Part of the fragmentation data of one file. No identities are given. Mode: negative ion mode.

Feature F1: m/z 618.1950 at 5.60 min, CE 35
222.991 1
279.098 14
280.102 1
338.087 100
339.091 11
358.840 1
441.149 2
519.674 1
520.681 4

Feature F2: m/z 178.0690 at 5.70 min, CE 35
134.010 100
135.010 11

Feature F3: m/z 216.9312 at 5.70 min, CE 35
136.940 15
136.975 52
144.122 11
145.030 24
155.063 15
170.859 20
170.896 36
172.066 19
173.005 20
173.113 15
174.133 19
179.035 27
179.040 74
181.022 22
181.226 24
188.998 19
190.092 14
197.914 15
198.965 46
198.974 100
199.923 25
200.090 20

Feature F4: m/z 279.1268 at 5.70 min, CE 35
96.970 3
98.966 1
127.064 8
128.048 4
133.043 4
145.076 100
146.080 12
183.132 2
199.985 2
223.014 3
232.897 4
233.897 4
234.893 22
235.131 2
235.931 2
236.997 2
237.146 11
252.868 4
252.905 1
261.114 13
262.117 4
263.127 28

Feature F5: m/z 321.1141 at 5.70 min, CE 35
95.023 5
113.035 55
145.064 81
146.068 4
174.973 5
175.042 52
193.054 100
194.057 5
208.957 8
215.023 5
223.013 22
240.872 9
240.894 4
241.874 5
242.105 5
260.964 4
263.129 8
274.851 33
276.923 10
276.959 10
282.974 14
284.971 23

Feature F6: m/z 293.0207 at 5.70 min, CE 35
96.960 100
124.005 3
152.914 1
195.047 1
213.071 6
213.084 3
231.964 5
231.979 3
247.959 3
247.975 1
248.968 4
248.986 8
249.003 4
249.917 1
249.973 1
249.990 1
262.965 1
275.952 2
276.047 2
276.066 1

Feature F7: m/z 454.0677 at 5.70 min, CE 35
243.062 1
249.834 2
250.847 1
258.007 100
259.011 7
331.838 2
332.838 1
334.834 3
335.043 2
357.026 1
374.805 2

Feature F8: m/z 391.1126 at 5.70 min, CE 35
180.028 2
195.052 100
196.056 5
196.884 3
270.828 5
311.980 1
363.941 5

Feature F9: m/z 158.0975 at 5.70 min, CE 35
74.032 100
88.049 1
95.059 2
97.075 1
113.072 3
114.103 7
116.083 15
140.085 3

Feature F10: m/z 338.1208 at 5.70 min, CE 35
95.023 5
99.018 2
103.013 2
113.035 100
114.038 3
129.031 2
157.029 2
162.071 7
175.041 49
176.045 2
216.930 8
217.929 2
218.888 7
218.925 11
225.073 3
248.870 10
258.859 2
258.902 6
270.854 2
294.854 3
301.109 3
320.108 13

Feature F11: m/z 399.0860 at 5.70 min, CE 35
145.076 4
171.023 8
245.067 2
256.859 1
265.036 2
279.125 100
280.129 12
316.981 2
318.811 2
368.884 3
380.927 1
381.074 11
382.078 1

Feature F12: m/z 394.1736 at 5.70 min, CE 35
113.036 6
146.097 2
175.042 16
193.054 6
218.124 100
219.128 7
274.851 4
377.069 1

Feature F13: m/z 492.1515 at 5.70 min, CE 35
175.043 5
372.130 2
372.791 1
392.815 3
393.816 3
394.174 100
394.813 16
395.177 12
412.774 2

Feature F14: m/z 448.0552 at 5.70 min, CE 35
137.023 1
150.056 7
180.029 11
195.052 84
196.056 4
230.013 100
231.016 7
250.846 1
251.995 15
252.842 6
252.998 1
270.828 6
296.853 2
328.067 3
350.049 3
367.788 3
367.960 1
368.098 1
368.922 1
404.890 5
430.892 1
431.094 1

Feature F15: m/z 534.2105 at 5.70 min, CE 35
170.064 2
272.105 1
290.118 100
291.121 8
308.130 1
378.178 3
414.800 2
422.172 10
423.175 1
516.197 6

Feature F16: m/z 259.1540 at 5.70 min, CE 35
128.046 100
129.050 4
130.098 6
179.898 13
223.129 6
241.141 23
242.145 3

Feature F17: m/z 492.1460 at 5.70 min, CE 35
175.038 7
392.810 2
393.810 2
394.168 100
394.807 9
395.172 12
412.769 2

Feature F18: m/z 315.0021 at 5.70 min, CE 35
96.960 2
195.052 100
196.056 5
271.836 4
298.140 1

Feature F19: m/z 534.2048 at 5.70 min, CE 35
170.059 2
272.100 1
290.112 100
291.116 8
308.124 1
378.172 3
422.166 10
423.170 1
516.191 5

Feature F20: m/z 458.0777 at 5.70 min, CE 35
175.038 3
216.926 3
218.922 2
282.028 1
294.999 1
338.116 100
338.844 1
339.120 12
360.171 1
360.846 2

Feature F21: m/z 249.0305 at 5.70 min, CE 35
79.964 1
80.971 1
96.968 9
109.038 5
137.036 4
149.037 2
151.053 87
152.057 7
167.049 1
168.905 43
169.065 100
170.069 6
180.929 6
189.003 68
190.007 3
231.018 8

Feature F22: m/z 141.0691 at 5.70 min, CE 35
85.074 1
97.038 3
97.075 2
125.023 1
126.044 100
127.047 3

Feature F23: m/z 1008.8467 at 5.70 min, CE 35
817.272 4
835.282 13
836.286 4
907.304 61
907.805 39
908.306 12
928.309 4
928.811 3
949.315 15
949.816 12
950.317 4
958.320 100
958.820 72
959.322 24
961.314 7
962.318 3
969.827 6
970.329 4
979.324 10
980.328 4
990.833 4
999.838 6

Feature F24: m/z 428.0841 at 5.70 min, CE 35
148.909 6
176.904 7
206.957 1
218.915 3
232.874 9
264.920 23
264.994 6
270.828 4
330.841 3
338.088 100
339.091 15
341.953 1
348.771 4
360.070 26
361.073 4
381.978 6
382.982 1
384.069 2

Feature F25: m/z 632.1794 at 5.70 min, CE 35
290.111 1
388.087 4
534.201 100
534.753 1
535.205 20

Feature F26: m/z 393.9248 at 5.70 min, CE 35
113.024 15
175.024 32
193.035 71
195.052 38
196.055 11
199.061 11
217.071 14
217.108 10
218.997 23
244.878 17
258.008 18
267.072 29
274.001 22
274.038 15
274.824 33
275.040 17
295.956 11
333.044 15
363.093 11
375.911 47
377.033 100
393.922 11

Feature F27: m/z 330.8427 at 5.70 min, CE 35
232.851 100
312.773 50

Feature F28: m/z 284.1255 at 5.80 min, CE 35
110.024 8
124.007 4
127.051 11
145.061 15
151.887 5
152.894 4
154.014 100
155.018 18
162.022 3
188.002 4
193.885 17
197.962 5
206.045 4
240.135 4
241.952 12
243.960 13
247.838 4
248.846 5
267.099 11
267.135 10
268.102 6
268.833 3

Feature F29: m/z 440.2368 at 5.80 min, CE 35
175.043 29
246.175 5
264.152 11
264.187 100
265.191 13
270.857 7
285.091 12
295.004 4
304.945 5
310.902 6
319.115 6
319.961 5
350.904 11
350.925 9
359.776 3
359.798 6
371.878 10
377.807 3
378.230 6
378.802 3
396.778 3
422.223 11

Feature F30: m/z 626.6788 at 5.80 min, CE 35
527.680 8
528.024 9
528.691 32
529.021 4
554.158 7
569.163 7
569.665 5
582.151 6
582.655 4
588.153 4
593.660 4
597.159 11
597.659 6
602.667 17
603.168 12
608.666 7
609.166 5
611.672 100
612.173 55
612.674 12
617.672 10
618.172 4

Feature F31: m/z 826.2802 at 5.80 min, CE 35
290.087 86
291.090 10
536.162 4
572.180 9
655.220 6
673.230 52
674.233 13
715.733 7
726.184 5
728.637 5
744.261 6
745.251 62
745.753 35
746.255 8
787.260 11
787.763 5
796.267 100
796.768 65
797.270 18
799.264 13
800.267 5
817.273 6

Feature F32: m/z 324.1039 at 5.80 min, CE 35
85.037 5
95.023 10
99.018 2
103.013 3
113.035 100
114.038 4
148.054 3
157.029 1
175.041 57
176.045 2
193.054 2
205.001 10
210.097 6
234.892 3
234.926 1
244.876 2
256.877 3
270.878 7
278.025 2
279.925 2
280.885 1
306.091 4

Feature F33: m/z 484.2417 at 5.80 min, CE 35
212.944 3
227.103 22
230.012 7
231.015 4
254.856 3
256.130 22
257.133 3
294.974 2
325.903 3
334.812 3
349.151 5
367.161 7
385.774 3
386.758 5
395.849 3
401.763 3
403.759 9
404.973 3
422.241 4
465.956 3
466.230 100
467.233 15

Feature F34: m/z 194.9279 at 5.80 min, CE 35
96.898 100

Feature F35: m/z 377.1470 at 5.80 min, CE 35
113.037 73
127.053 22
175.043 44
193.055 10
201.097 21
254.882 30
256.877 54
278.849 6
280.077 6
289.085 17
296.840 7
303.102 45
304.835 24
304.862 9
309.901 40
315.139 14
319.119 5
323.862 12
332.832 17
333.840 100
359.134 98
360.137 8

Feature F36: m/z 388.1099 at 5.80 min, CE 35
113.037 30
175.043 37
179.076 7
187.026 4
193.055 8
197.036 19
212.060 100
213.064 7
241.907 5
245.868 17
267.834 5
268.861 23
306.834 4
307.831 13
308.830 31
309.177 3
320.919 5
334.875 9
334.903 3
344.010 1
352.997 1
371.010 9

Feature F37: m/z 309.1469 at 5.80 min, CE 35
95.020 8
96.967 16
99.015 5
113.033 77
129.029 12
157.027 21
175.039 8
178.087 8
219.893 5
241.903 65
247.061 25
249.028 12
249.119 21
260.926 10
264.815 5
264.997 11
265.103 9
270.852 29
272.850 9
291.055 7
291.134 100
292.137 8

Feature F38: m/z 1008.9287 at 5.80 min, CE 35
817.340 4
835.351 13
836.354 4
907.378 64
907.880 45
908.381 17
928.386 4
928.887 4
949.392 14
949.894 12
950.396 5
958.398 100
958.900 75
959.401 32
961.393 7
969.907 5
970.410 5
979.406 10
980.410 4
990.915 4
999.920 11
1000.422 4

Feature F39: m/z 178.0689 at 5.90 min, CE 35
134.092 100
135.072 2
135.088 1

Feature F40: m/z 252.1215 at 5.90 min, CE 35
127.061 3
128.045 5
145.074 29
163.901 3
167.046 3
170.905 4
170.989 4
171.902 5
172.900 28
190.114 3
191.098 2
207.931 2
207.959 2
208.037 2
208.127 18
208.960 9
209.045 4
209.111 2
234.109 100
234.890 2
235.092 7
235.112 12

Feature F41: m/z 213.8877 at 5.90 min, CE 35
79.957 2
96.960 1
114.056 3
134.061 5
135.045 2
151.076 2
151.112 2
151.887 85
152.887 1
153.055 5
168.939 4
169.087 4
169.898 100
169.967 1
170.002 5
170.898 2
177.903 2
195.066 2
195.102 1
198.018 1

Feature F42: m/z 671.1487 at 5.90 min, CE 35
388.055 2
573.179 100
574.182 20

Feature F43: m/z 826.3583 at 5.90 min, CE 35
290.119 94
291.122 12
414.800 2
448.203 3
572.240 9
651.300 3
655.282 7
673.295 52
674.299 11
715.801 6
728.708 8
744.839 5
745.323 63
745.824 30
746.326 11
787.337 7
796.343 100
796.844 64
797.347 24
799.332 2
799.341 4
800.343 3

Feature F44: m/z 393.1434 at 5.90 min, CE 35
113.037 4
131.049 3
140.026 4
141.034 3
175.043 4
193.055 100
194.059 4
199.082 28
200.085 2
235.070 14
248.872 41
270.856 16
272.856 66
273.855 5
282.000 7
285.953 3
294.951 2
303.804 7
312.846 2
320.808 7
348.799 2
349.815 3

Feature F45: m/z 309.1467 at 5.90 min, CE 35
85.035 3
95.020 6
96.966 2
99.016 4
101.031 1
113.033 65
114.036 2
129.029 11
157.027 19
175.039 8
178.088 2
208.991 7
217.090 2
233.123 7
241.903 9
247.060 2
247.140 3
249.119 21
270.852 3
291.134 100
292.137 8

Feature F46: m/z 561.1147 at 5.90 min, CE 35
216.909 2
230.012 5
232.874 4
247.839 2
330.841 6
365.048 2
365.926 7
366.082 3
384.921 4
385.076 1
408.906 2
441.984 4
445.135 32
446.139 8
462.985 5
463.146 100
463.980 6
464.149 16
515.927 1
517.965 1

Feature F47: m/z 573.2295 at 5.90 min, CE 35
170.057 1
272.099 1
282.107 22
283.110 2
290.111 100
291.115 8
352.118 2
378.171 2
422.165 1
474.810 3
513.202 5
529.234 3
555.216 6

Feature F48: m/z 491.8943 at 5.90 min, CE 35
150.056 8
206.928 2
230.013 100
231.016 7
232.874 3
260.873 6
310.939 7
340.831 4
370.999 3
371.083 6
372.099 3
372.782 2
393.066 6
394.126 3
394.774 9
395.044 4
411.926 3
412.733 2
412.761 5
432.124 2
473.894 3
475.147 4

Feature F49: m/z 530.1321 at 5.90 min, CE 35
410.181 100
410.739 1
411.185 16
440.884 1
450.710 2
484.105 2

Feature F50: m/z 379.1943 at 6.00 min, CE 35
113.032 81
117.027 19
129.028 11
157.026 30
175.038 47
193.051 43
203.145 80
258.871 10
259.103 8
282.034 12
299.029 10
303.171 11
308.161 11
319.131 13
319.167 94
320.170 9
320.991 21
333.115 9
343.169 14
361.051 9
361.181 100
362.182 14

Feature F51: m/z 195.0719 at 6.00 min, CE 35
96.946 4
150.012 1
179.985 100
180.966 2
181.075 1

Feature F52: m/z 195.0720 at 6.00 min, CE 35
150.035 2
179.957 100
180.906 2
180.978 2

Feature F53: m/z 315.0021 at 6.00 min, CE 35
195.021 100
195.982 2
196.003 2
298.088 2

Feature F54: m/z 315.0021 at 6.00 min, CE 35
195.031 100
196.001 2
196.053 1
298.084 2

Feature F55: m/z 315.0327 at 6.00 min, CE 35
195.040 100
196.013 8
298.119 5

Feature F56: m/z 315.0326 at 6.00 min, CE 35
195.002 100
195.958 2
195.992 2
298.070 1

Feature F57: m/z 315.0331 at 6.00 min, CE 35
195.059 100
195.988 2
195.999 2
298.108 1

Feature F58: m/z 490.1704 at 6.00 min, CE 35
205.898 8
325.903 4
369.919 4
370.784 8
370.998 5
389.769 5
390.774 4
391.766 21
392.779 29
392.867 5
409.740 12
409.868 10
409.995 5
410.737 4
410.875 5
411.134 11
412.137 12
431.120 100
432.124 17
443.923 7
444.884 5
471.815 4

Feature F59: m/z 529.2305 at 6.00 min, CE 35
175.024 4
193.035 9
230.012 5
260.023 3
308.077 14
353.088 9
353.197 100
354.200 17
365.927 4
380.792 19
387.774 5
400.763 2
408.742 16
429.977 2
430.981 11
431.120 3
431.178 8
449.750 3
482.857 4
484.821 4
510.849 2
511.948 6

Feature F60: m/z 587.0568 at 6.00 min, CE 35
227.997 3
232.874 2
313.056 8
330.841 2
347.946 10
384.761 4
398.784 4
411.932 2
431.120 4
466.893 3
467.898 2
488.106 3
488.738 85
488.820 3
489.088 100
489.735 8
489.825 2
489.874 3
489.996 12
490.089 13
490.169 10
529.088 30

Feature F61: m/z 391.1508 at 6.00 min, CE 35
195.037 100
195.975 2
195.981 2

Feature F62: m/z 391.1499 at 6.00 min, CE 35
195.030 100
196.001 7
345.910 1

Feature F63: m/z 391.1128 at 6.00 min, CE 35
195.010 100
196.018 2
196.045 2
